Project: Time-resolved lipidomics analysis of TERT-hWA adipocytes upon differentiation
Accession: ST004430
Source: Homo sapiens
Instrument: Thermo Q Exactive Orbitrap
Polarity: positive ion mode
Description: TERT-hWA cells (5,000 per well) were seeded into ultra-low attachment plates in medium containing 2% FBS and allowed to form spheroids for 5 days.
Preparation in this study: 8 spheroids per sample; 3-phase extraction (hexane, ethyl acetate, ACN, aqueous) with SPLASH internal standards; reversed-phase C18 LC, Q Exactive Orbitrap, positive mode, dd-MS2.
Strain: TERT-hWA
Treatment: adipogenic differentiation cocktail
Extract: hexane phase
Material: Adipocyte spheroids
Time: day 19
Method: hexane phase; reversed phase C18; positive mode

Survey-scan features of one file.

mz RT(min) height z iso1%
410.9401 31.50 5.5e4 - -
295.1156 31.50 5.0e4 - -
332.3315 31.50 5.0e4 - -
253.1418 31.54 8.2e4 - -
416.3741 31.54 5.5e4 - -
272.2223 31.54 5.4e4 - -
308.9405 31.59 9.4e4 - -
352.9831 31.59 7.8e4 - -
297.1313 31.59 5.7e4 - -
278.2693 31.59 5.0e4 - -
464.2929 31.59 4.8e4 - -
556.4426 31.63 2.0e5 - -
331.2234 31.63 9.1e4 - -
381.3412 31.63 6.7e4 - -
369.8882 31.67 1.7e5 - -
415.2729 31.67 1.3e5 - -
400.2975 31.67 9.1e4 - -
295.2121 31.67 6.9e4 - -
283.1156 31.67 5.9e4 - -
415.3167 31.67 5.1e4 - -
561.8821 31.67 4.2e4 - -
504.8493 31.67 4.0e4 - -
300.2021 31.72 1.4e5 - -
481.2848 31.72 1.0e5 - -
327.1785 31.72 6.1e4 - -
498.4006 31.72 5.8e4 - -
468.8727 31.72 5.3e4 - -
316.2120 31.72 5.2e4 - -
251.0004 31.76 1.7e5 - -
559.5182 31.76 1.5e5 - -
313.1621 31.76 9.7e4 - -
267.2320 31.76 6.7e4 - -
476.4188 31.76 5.7e4 - -
286.2017 31.76 4.9e4 - -
300.1138 31.76 4.9e4 - -
251.1629 31.81 1.1e5 - -
329.1577 31.81 7.6e4 - -
702.5369 31.81 5.2e4 - -
291.1941 31.81 4.7e4 - -
412.8537 31.85 1.8e5 - -
350.9875 31.85 1.7e5 - -
686.4400 31.85 1.0e5 - -
606.7878 31.85 5.5e4 - -
631.8098 31.85 5.5e4 - -
258.1704 31.85 5.1e4 - -
343.1732 31.85 4.8e4 - -
571.4350 31.85 4.3e4 - -
269.1363 31.89 1.3e5 - -
323.1470 31.89 5.8e4 - -
297.2791 31.89 5.1e4 - -
307.2250 31.89 4.3e4 - -
349.0604 31.94 1.2e5 - -
495.8346 31.94 7.3e4 - -
385.2922 31.94 6.5e4 - -
330.3006 31.94 6.4e4 - -
406.7860 31.94 5.8e4 - -
281.1364 31.94 5.5e4 - -
279.1941 31.94 4.9e4 - -
326.3420 31.94 4.5e4 - -
832.2413 31.94 4.4e4 - -
348.9905 31.98 1.8e5 - -
540.4478 31.98 1.7e5 - -
252.9975 31.98 1.2e5 - -
548.8291 31.98 1.2e5 - -
573.8506 31.98 1.1e5 - -
325.1628 31.98 6.3e4 - -
560.5216 31.98 6.3e4 - -
267.1207 32.02 1.1e5 - -
270.2794 32.02 9.8e4 - -
317.1360 32.02 5.4e4 - -
751.5625 32.02 4.7e4 - -
299.1469 32.07 1.4e5 - -
284.9935 32.07 1.2e5 - -
641.8384 32.07 8.7e4 - -
283.2263 32.07 6.8e4 - -
478.9274 32.07 5.7e4 - -
477.9059 32.07 5.1e4 - -
685.4366 32.11 2.2e5 - -
567.3219 32.11 1.5e5 - -
614.8193 32.11 1.4e5 - -
455.3139 32.11 7.8e4 - -
281.2106 32.11 4.9e4 - -
287.1472 32.11 4.8e4 - -
361.8562 32.11 4.5e4 - -
284.9104 32.16 2.9e5 - -
437.8758 32.16 1.9e5 - -
281.1734 32.16 1.6e5 - -
587.5493 32.16 1.5e5 - -
670.8380 32.16 7.5e4 - -
470.3332 32.16 5.2e4 - -
553.1981 32.16 4.9e4 - -
278.2692 32.16 4.8e4 - -
410.8568 32.20 2.6e5 - -
563.8221 32.20 6.4e4 - -
818.7813 32.20 5.6e4 - -
385.1842 32.20 5.5e4 - -
787.8416 32.20 4.9e4 - -
625.2377 32.24 1.3e5 - -
682.8069 32.24 1.0e5 - -
752.7916 32.24 6.1e4 - -
